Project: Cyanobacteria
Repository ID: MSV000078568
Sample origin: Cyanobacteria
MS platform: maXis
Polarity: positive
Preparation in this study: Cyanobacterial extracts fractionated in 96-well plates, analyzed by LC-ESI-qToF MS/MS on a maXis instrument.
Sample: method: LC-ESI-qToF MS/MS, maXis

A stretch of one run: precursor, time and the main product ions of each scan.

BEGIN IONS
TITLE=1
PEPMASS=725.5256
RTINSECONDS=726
725.518 177
687.440 112
686.441 382
685.434 999
226.952 98
END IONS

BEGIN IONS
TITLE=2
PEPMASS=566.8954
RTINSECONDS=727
564.601 98
564.498 82
550.351 72
529.821 99
521.592 71
480.519 68
430.913 485
366.372 80
364.295 79
363.922 99
362.926 628
294.938 263
283.337 69
282.315 77
256.262 80
254.289 74
230.081 88
226.951 999
158.964 335
153.098 72
141.104 72
114.106 77
END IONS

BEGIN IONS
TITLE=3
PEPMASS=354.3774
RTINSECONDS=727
354.375 999
352.369 61
352.256 63
286.982 93
270.279 69
217.087 86
116.888 83
END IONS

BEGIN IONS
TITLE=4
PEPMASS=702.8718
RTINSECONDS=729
700.415 87
699.992 63
699.479 63
698.972 169
670.961 60
663.456 59
635.310 58
566.888 300
498.899 374
495.267 69
467.538 75
466.535 79
433.923 78
431.920 139
430.913 877
409.184 60
362.926 436
359.125 59
226.953 999
164.125 63
158.964 342
142.945 71
END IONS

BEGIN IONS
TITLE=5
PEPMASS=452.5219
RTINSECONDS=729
452.520 999
450.506 89
450.259 112
449.385 123
430.914 84
421.845 100
413.268 93
385.175 86
384.979 105
352.822 84
351.144 84
329.146 123
285.815 114
259.025 96
254.284 89
245.120 89
231.850 89
226.961 132
216.926 96
191.027 82
174.135 91
170.174 91
END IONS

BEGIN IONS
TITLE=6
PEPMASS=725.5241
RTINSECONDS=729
725.519 357
723.482 72
722.604 48
689.455 48
688.452 44
687.441 130
686.441 658
685.436 999
640.956 44
611.770 54
448.306 53
430.920 47
385.276 45
362.930 56
339.132 58
320.871 103
315.904 64
246.143 69
230.930 49
226.950 245
158.959 57
144.170 56
END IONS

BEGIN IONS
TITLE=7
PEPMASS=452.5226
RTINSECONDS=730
452.517 999
449.490 54
449.182 57
410.421 56
385.213 65
350.376 54
348.367 62
320.858 53
300.317 71
258.286 77
226.952 59
216.926 45
201.168 54
190.983 59
171.016 96
END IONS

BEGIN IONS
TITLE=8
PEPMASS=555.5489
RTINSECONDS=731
553.928 431
553.867 833
553.572 460
553.393 705
552.581 676
552.445 568
534.568 460
524.538 450
520.322 421
518.331 509
341.359 500
340.355 999
327.343 431
326.342 480
313.326 804
312.327 901
294.312 500
282.318 656
254.283 911
246.265 519
241.729 588
135.010 500
END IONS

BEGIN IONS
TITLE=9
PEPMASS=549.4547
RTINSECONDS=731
549.449 999
547.472 88
547.341 40
546.495 33
546.459 27
532.559 38
492.551 26
488.066 22
481.258 29
455.557 22
430.922 23
378.369 87
362.929 42
299.348 24
294.251 22
270.282 21
265.098 26
250.254 22
226.951 40
218.155 20
195.983 22
135.054 23
END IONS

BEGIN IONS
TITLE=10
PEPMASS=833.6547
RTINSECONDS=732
831.595 126
830.596 101
767.784 96
702.859 117
696.449 88
634.879 88
566.892 322
498.899 172
433.343 92
430.912 609
409.163 98
407.205 107
404.915 96
362.929 161
320.879 90
276.855 88
255.154 92
240.898 92
226.954 999
224.975 107
186.997 92
158.964 258
END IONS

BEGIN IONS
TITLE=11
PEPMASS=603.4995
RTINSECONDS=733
603.495 999
601.583 49
601.479 59
601.449 52
559.558 34
488.756 33
469.926 47
466.834 36
431.919 65
430.912 55
423.309 33
404.935 34
398.387 33
362.926 91
361.240 34
329.247 34
270.979 40
226.952 112
208.215 38
199.990 32
158.967 64
129.988 33
END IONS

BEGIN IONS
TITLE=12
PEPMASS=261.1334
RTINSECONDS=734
261.131 999
259.282 50
259.185 40
259.118 50
259.085 42
259.027 76
219.103 46
198.801 48
188.984 57
179.105 44
178.991 45
121.971 54
END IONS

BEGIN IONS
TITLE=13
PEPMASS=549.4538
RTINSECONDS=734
549.448 699
547.471 999
546.971 171
546.489 395
546.359 225
535.549 196
519.822 208
507.455 187
507.362 208
481.259 254
413.280 171
378.374 454
356.204 208
340.290 171
320.334 325
301.213 204
298.307 166
284.326 162
249.920 166
211.997 191
199.115 196
190.991 254
END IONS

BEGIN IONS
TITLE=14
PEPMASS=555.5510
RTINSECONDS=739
553.876 529
553.604 343
553.446 231
553.298 220
552.598 391
466.308 194
465.535 186
353.916 186
352.402 212
351.804 175
340.356 999
335.790 183
312.327 600
298.314 242
296.323 328
282.315 190
268.306 231
254.287 380
213.245 171
212.232 171
159.123 179
158.961 283
END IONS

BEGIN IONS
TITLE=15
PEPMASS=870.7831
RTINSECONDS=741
867.573 78
799.888 95
711.116 87
666.864 91
666.427 76
665.444 118
603.518 119
567.897 78
566.893 210
430.909 402
362.926 214
333.954 83
319.216 82
305.131 74
302.173 93
294.948 95
289.176 74
265.958 74
226.952 999
178.140 114
158.963 154
132.990 87
END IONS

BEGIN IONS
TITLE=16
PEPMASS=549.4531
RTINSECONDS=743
549.451 999
547.480 104
546.490 183
546.422 68
546.371 94
508.547 61
494.847 61
484.975 51
484.944 52
450.491 55
447.367 56
378.368 62
334.351 72
320.335 64
284.296 52
282.276 52
256.976 51
255.285 68
226.950 87
209.095 62
156.073 65
111.107 61
END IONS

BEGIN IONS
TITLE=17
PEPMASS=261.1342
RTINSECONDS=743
261.132 999
259.291 70
259.138 83
259.112 64
190.983 62
180.988 80
179.009 67
END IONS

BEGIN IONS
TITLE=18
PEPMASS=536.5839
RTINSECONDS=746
536.576 999
534.555 132
534.315 46
533.834 69
533.362 50
519.069 47
516.563 62
498.905 58
494.554 44
492.547 60
487.858 46
355.367 46
334.955 51
294.934 53
284.293 118
282.312 53
268.295 48
257.104 63
254.290 49
230.924 49
226.950 145
179.998 44
END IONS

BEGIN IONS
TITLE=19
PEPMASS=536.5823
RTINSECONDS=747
536.578 999
534.559 223
533.442 64
533.341 114
493.568 85
492.565 79
464.509 68
458.945 68
401.925 120
369.204 71
336.934 86
328.889 88
299.962 64
294.944 65
285.300 67
284.337 74
284.294 179
282.340 62
257.088 67
243.208 64
209.210 65
158.971 120
END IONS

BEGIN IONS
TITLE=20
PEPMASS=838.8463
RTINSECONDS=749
770.852 144
703.410 47
702.865 210
634.880 89
585.451 56
567.897 46
566.888 333
498.899 62
430.916 250
378.915 50
369.162 46
362.925 148
359.879 47
321.696 44
294.942 85
284.964 45
268.955 51
242.938 57
228.962 72
227.952 97
226.953 999
158.964 119
END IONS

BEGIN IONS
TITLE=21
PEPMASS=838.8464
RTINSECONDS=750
817.956 85
770.849 84
705.459 69
702.864 260
649.317 61
634.875 274
632.074 70
585.549 60
583.256 64
567.897 76
566.891 319
498.900 230
430.913 384
395.195 64
370.969 61
362.928 202
301.173 60
291.194 95
226.952 999
216.917 61
158.963 237
134.997 65
END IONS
